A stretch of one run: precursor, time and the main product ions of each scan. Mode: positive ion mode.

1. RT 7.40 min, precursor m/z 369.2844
mz,intensity
367.2783,999
135.1172,138
81.0666,137
317.8411,122
349.8137,119
250.8319,118
111.0405,108
243.9399,97
325.0750,94
367.3444,85
367.1407,84
350.1932,78
331.2182,71
367.2209,69

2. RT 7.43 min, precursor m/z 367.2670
mz,intensity
295.2437,999
175.1469,818
343.1702,801
189.1294,766
365.2217,766
257.0682,723
176.9848,663
317.2327,646
237.0812,560
347.1460,551
205.0145,525
325.1712,525
365.1291,500
345.2055,439

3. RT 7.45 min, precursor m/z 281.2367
mz,intensity
263.2339,999
245.2280,524
97.0954,484
175.1449,341
264.2343,292
265.2477,265
125.1328,241
133.0972,222
163.1622,222
185.1539,219
206.0523,210
240.1232,201
217.1900,171
246.2308,171

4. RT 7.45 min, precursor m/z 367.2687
mz,intensity
223.1102,999
333.6918,885
305.2349,851
275.1586,817
320.1104,817
193.0364,795
319.1940,795
199.0283,772
345.1721,658
343.1824,613
344.1804,613
287.1604,579
323.1511,556
227.0549,511

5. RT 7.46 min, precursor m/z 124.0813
mz,intensity
124.0874,999
124.0426,300
123.0922,267

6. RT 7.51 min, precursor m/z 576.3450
mz,intensity
311.2927,999
574.3962,541
573.8589,497
573.4065,360
312.2952,303
127.0794,264
325.2028,260
133.0965,216
102.0614,214
177.1136,210
134.0923,208
565.4122,201
389.2475,187
311.3447,177

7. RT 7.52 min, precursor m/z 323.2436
mz,intensity
277.8818,999
286.3530,862
302.1382,843
305.2420,725
109.1031,705
123.0437,608
259.2396,529
293.8539,186

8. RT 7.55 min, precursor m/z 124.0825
mz,intensity
124.0857,999
123.0954,137
124.4788,95
124.0387,88
122.7701,36

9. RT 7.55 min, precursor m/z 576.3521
mz,intensity
311.2937,999
403.3329,153
574.3578,146
573.4319,140
133.0842,137
574.3966,137
312.2946,136
493.2672,136
565.3597,136
313.2675,133
458.3351,120
573.8629,116
419.2141,114
241.1584,109

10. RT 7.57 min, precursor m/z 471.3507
mz,intensity
412.8569,999
469.3440,979
189.1645,960
436.7188,960
420.2333,931
296.9092,922
453.3035,864
459.8730,778
437.8172,730
145.0988,711
446.8434,634
269.8027,614
350.8175,614
171.0301,528

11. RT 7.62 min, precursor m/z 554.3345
mz,intensity
311.2999,999
331.2155,854
371.0968,600
372.1019,564
223.0624,455
312.2961,435
349.2250,421
133.0901,360
357.0739,349
355.0774,346
443.1866,318
285.0164,301
149.0474,285
375.0698,271

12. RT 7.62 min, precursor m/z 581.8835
mz,intensity
89.0567,999
133.0869,959
569.3154,881
579.3491,842
429.2150,735
573.8782,623
188.1010,567
232.1405,556
225.2640,533
574.3986,517
460.7952,500
501.3887,477
569.8491,471
437.3070,466

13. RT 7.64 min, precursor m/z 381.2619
mz,intensity
307.1938,999
277.0942,950
109.0929,938
227.1410,853
361.8528,841
158.9599,828
363.2940,816
291.1277,755
321.3119,719
379.2746,646
293.9688,512
366.2310,305
132.1429,219

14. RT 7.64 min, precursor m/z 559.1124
mz,intensity
439.2466,999
133.0838,766
177.1129,659
225.2608,573
322.2410,568
89.0607,507
317.1767,497
107.0694,482
125.0951,461
221.0373,456
428.2552,421
557.4010,416
230.9845,380
289.1665,375

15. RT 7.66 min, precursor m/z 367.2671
mz,intensity
365.2659,999
247.0853,984
347.8054,397
241.1860,358

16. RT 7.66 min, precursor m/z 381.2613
mz,intensity
233.9061,999
357.1990,865
379.1456,865
310.8376,848
363.3129,794
126.0551,749
358.1281,580
173.0922,464
174.0562,446
359.1874,366
183.1206,98

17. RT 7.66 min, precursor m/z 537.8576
mz,intensity
133.0850,999
177.1131,804
417.7464,566
263.1017,510
307.2562,459
283.2622,445
453.0527,420
289.1623,407
221.1423,363
417.3845,350
283.1206,346
384.7396,342
437.2326,311
333.1891,307

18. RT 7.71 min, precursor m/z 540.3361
mz,intensity
529.8678,999
537.3470,698
352.2418,579
410.2459,452
530.3978,365
357.3289,361
507.9974,353
224.9099,349
311.2857,349
538.2936,333
135.1158,329
335.1959,329
453.0852,305
219.1044,297

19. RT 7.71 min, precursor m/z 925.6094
mz,intensity
922.0089,999
923.0171,546
789.9920,103
924.0226,83
790.9891,70
677.9784,68
321.9238,53

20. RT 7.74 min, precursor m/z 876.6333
mz,intensity
221.1419,999
358.2626,741
578.1186,638
260.0334,625
183.0953,612
135.1026,599
873.5840,541
578.3704,509
630.2593,509
178.1169,464
635.3885,451
859.6104,438
550.7585,432
873.5272,425

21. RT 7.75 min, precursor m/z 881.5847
mz,intensity
879.5938,999
577.7671,635
878.6807,615
207.7928,470
222.1396,376
788.7416,368
335.0386,345
167.0872,337
109.0650,333
319.1190,333
736.4104,313
763.3838,286
878.5732,274
484.0406,270

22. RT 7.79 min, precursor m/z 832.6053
mz,intensity
177.1100,999
279.1620,605
305.1024,570
818.5886,570
393.2910,535
394.3164,535
338.8280,528
784.4618,514
563.9742,500
588.2374,485
830.6036,422
314.3047,415
552.3192,408
762.5202,408

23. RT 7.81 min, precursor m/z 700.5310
mz,intensity
177.1121,999
683.5318,769
684.5328,559
685.5358,494
311.2957,441
327.1974,441
685.4625,441
107.0928,400
363.2308,396
162.9103,376
415.2625,376
276.8428,368
309.2794,352
459.2753,332

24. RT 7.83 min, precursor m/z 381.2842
mz,intensity
223.1503,999
370.7296,848
363.2986,672
214.2517,646
379.2611,596
171.0032,579
135.0036,453
143.8495,420
235.0320,411
143.9437,252
322.0956,160
341.6671,151

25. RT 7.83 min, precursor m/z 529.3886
mz,intensity
527.3965,999
510.4208,678
171.1439,601
184.8886,589
385.2096,482
266.9804,470
526.3780,446
383.2893,428
444.3501,393
332.2937,333
357.2842,333
226.9510,303
231.0911,297
502.7527,250

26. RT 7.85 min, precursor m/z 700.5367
mz,intensity
698.4710,999
497.4613,964
131.0691,756
491.2799,756
696.5134,712
141.1641,704
166.0836,686
177.1065,686
698.5555,686
311.2964,677
408.7671,677
479.3585,669
154.1666,643
339.3319,643

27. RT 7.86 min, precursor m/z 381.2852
mz,intensity
296.3124,999
325.2873,645
365.3134,564
318.0940,427
214.2469,403
379.2732,379
214.1784,145

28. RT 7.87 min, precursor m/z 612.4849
mz,intensity
595.4741,999
133.0859,761
371.2272,615
596.4825,382
225.2544,264
177.1089,233
107.0773,224
372.2263,212
206.1597,192
597.4707,173
97.0998,169
249.0526,169
125.0956,146
176.0907,141

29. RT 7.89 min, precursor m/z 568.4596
mz,intensity
551.4507,999
327.2033,331
552.4507,243
133.0850,212
328.2065,182
177.1098,169
283.1794,137
551.4981,123
552.5291,83
463.4092,74
535.3550,69
225.8738,64
222.1367,61
129.1077,58

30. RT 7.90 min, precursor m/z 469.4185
mz,intensity
226.2194,999
269.2614,718
339.2857,478
287.2649,335
175.1001,303
210.9429,292
276.8982,292
451.4326,292
434.7707,288
452.4273,277
207.1403,266
216.1438,251
324.7305,251
351.3394,248

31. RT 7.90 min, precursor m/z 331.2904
mz,intensity
313.2920,999
127.1506,967
293.8698,886
176.0242,781
266.9054,781
295.2860,684
135.0826,572
284.8236,540
188.9806,532
257.2217,379
329.1509,266
155.8755,145

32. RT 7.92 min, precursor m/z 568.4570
mz,intensity
133.0846,999
551.4575,693
327.2031,640
552.4557,616
311.2967,595
327.0658,542
342.7840,469
125.0943,449
89.0587,432
328.2133,355
559.0306,347
391.8649,334
341.3338,302
327.2595,298

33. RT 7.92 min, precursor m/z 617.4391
mz,intensity
615.4435,999
614.4256,630
479.2169,319
139.0454,313
253.1050,243
569.3995,241
541.2233,207
615.3901,204
395.3725,201
299.1905,199
418.8935,196
332.8191,193
455.9997,185
311.1644,182

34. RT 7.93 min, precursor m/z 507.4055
mz,intensity
133.0844,999
284.1780,414
283.1743,388
271.8367,291
175.1523,250
107.0689,243
250.9516,230
219.0238,227
177.1196,217
444.7960,181
438.8915,166
463.3828,158
491.7525,158
364.8093,148

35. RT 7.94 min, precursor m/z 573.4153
mz,intensity
571.4275,999
570.4072,686
528.9962,377
170.9428,316
540.4955,316
543.4094,309
567.3317,287
333.2085,284
495.2413,284
413.2629,273
570.8795,273
571.7202,269
279.1936,262
311.2525,252

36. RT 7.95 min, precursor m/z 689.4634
mz,intensity
687.4536,999
433.2544,640
523.4277,563
687.4872,471
687.6228,451
117.0893,441
283.1809,441
249.1543,425
327.2562,405
333.8912,405
455.3425,405
562.3979,394
544.7070,369
278.1727,353

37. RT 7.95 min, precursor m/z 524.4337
mz,intensity
507.4169,999
506.8288,938
223.1646,885
507.5047,859
381.2934,850
133.0856,789
460.8105,789
255.2269,762
207.0524,710
466.3948,701
152.1063,675
191.0126,614
241.1276,596
304.9510,596

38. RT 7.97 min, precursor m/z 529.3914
mz,intensity
527.3549,999
527.3942,851
266.0475,411
526.3812,305
209.1315,213
185.9503,202
398.7261,202
201.1654,198
353.3076,195
482.7493,188
463.9598,131

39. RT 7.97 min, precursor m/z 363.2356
mz,intensity
251.1180,999
235.1202,948
360.2829,708
226.9330,582
242.8399,544
359.7002,405
144.1620,228

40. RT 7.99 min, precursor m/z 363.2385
mz,intensity
319.2583,999
326.8026,999
335.3056,963
226.2297,642
324.8223,583
251.1181,559
361.2830,476
343.8332,440
290.9334,214

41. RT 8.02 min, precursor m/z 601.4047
mz,intensity
599.4537,999
90.9749,191
557.9820,183
598.4531,145
562.8800,143
424.8175,134
409.3097,130
515.3392,128
599.1420,111
329.3000,105
507.9836,105
333.1887,99
547.7144,95
439.3589,94

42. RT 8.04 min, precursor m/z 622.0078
mz,intensity
540.0037,999
177.1161,538
570.3685,538
243.9451,448
265.9417,390
303.1108,345
490.1619,331
618.4979,331
503.3573,313
620.4533,305
415.9767,296
490.8343,291
283.1689,273
477.9796,255

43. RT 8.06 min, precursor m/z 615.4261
mz,intensity
502.3466,999
597.5574,999
350.3036,795
550.8483,784
205.0353,709
346.7803,602
613.0660,591
613.4235,548
434.1310,537
613.4973,516
342.7643,462
570.7895,462
543.9510,204
472.2971,193

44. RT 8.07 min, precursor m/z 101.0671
mz,intensity
101.0698,999
90.5247,236

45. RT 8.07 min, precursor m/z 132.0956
mz,intensity
114.9673,999
126.9628,950
87.0996,621
117.9617,572
127.9527,171

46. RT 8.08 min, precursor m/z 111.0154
mz,intensity
99.5103,999
109.5142,700
108.5197,291
100.0111,216
90.5063,204
100.5031,118

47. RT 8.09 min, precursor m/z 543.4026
mz,intensity
421.2137,999
498.8091,812
540.9366,760
288.2764,749
458.4411,739
470.9688,718
235.1864,666
370.2171,655
451.9534,655
498.3515,645
232.1755,572
369.2270,541
419.1200,520
453.4127,500

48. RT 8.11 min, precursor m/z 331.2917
mz,intensity
284.8174,999
116.1085,815
257.2433,751
312.2947,751
167.1287,716
95.0132,695
293.8460,595
313.1913,510
309.0834,460
117.0796,382
302.8225,361
312.8255,347
149.0968,340
234.8998,135

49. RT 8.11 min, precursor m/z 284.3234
mz,intensity
267.2663,999
155.0543,648
263.8995,631
192.8766,578
195.0576,578
213.8776,447
101.1182,158
249.9193,114

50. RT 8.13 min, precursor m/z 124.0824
mz,intensity
124.0854,999
107.0578,29

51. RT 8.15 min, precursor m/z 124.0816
mz,intensity
83.0573,999
107.0586,815

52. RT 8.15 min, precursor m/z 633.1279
mz,intensity
317.6971,999
184.8883,948
358.7737,940
631.4963,864
396.2333,813
360.0152,754
431.3290,754
199.0944,737
557.0245,669
576.0314,652
447.2311,618
600.1348,610
630.5319,610
304.0138,601

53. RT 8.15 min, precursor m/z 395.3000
mz,intensity
393.3020,999
93.0699,318
356.8324,283
272.8640,256
376.8336,256
351.8382,205
317.2417,43

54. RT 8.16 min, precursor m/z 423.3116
mz,intensity
237.2555,999
395.2212,847
170.9980,836
284.8385,803
232.0595,781
158.9666,749
359.1918,673
360.8532,662
336.2289,543
359.3872,293
359.2408,195
205.1907,119

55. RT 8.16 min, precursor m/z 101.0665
mz,intensity
101.0697,999
101.0928,285
101.0544,248

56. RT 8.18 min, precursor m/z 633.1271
mz,intensity
425.3526,999
374.1017,970
87.0430,902
367.7265,892
584.8687,863
251.0392,786
265.2125,747
263.8300,708
460.9173,621
447.1126,601
631.4822,601
631.4164,592
229.0800,582
595.3419,582

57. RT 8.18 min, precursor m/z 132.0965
mz,intensity
100.5075,999
86.0958,862
99.5149,554
102.2492,468
116.9709,365
111.3511,263
100.6985,131
108.5113,63

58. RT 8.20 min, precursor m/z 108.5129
mz,intensity
108.5151,999
99.5117,896
100.6303,301

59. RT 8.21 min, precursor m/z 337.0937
mz,intensity
198.1800,999
335.1805,968
270.8551,812
210.8853,718
196.1461,281

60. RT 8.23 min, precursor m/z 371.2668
mz,intensity
98.9883,999
331.3002,674
333.8026,666
316.6838,550
369.2946,408
291.6956,283
339.0825,225
266.0956,150
182.0890,108

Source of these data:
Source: Homo sapiens
Instrument: maXis
Material: facial skin swab
Method: C18 reverse phase, ESI positive, maXis
Clinical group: healthy
Extract: ethanol-water 1:1
Dataset: Shiseido skin samples
Keywords: skin, beauty products
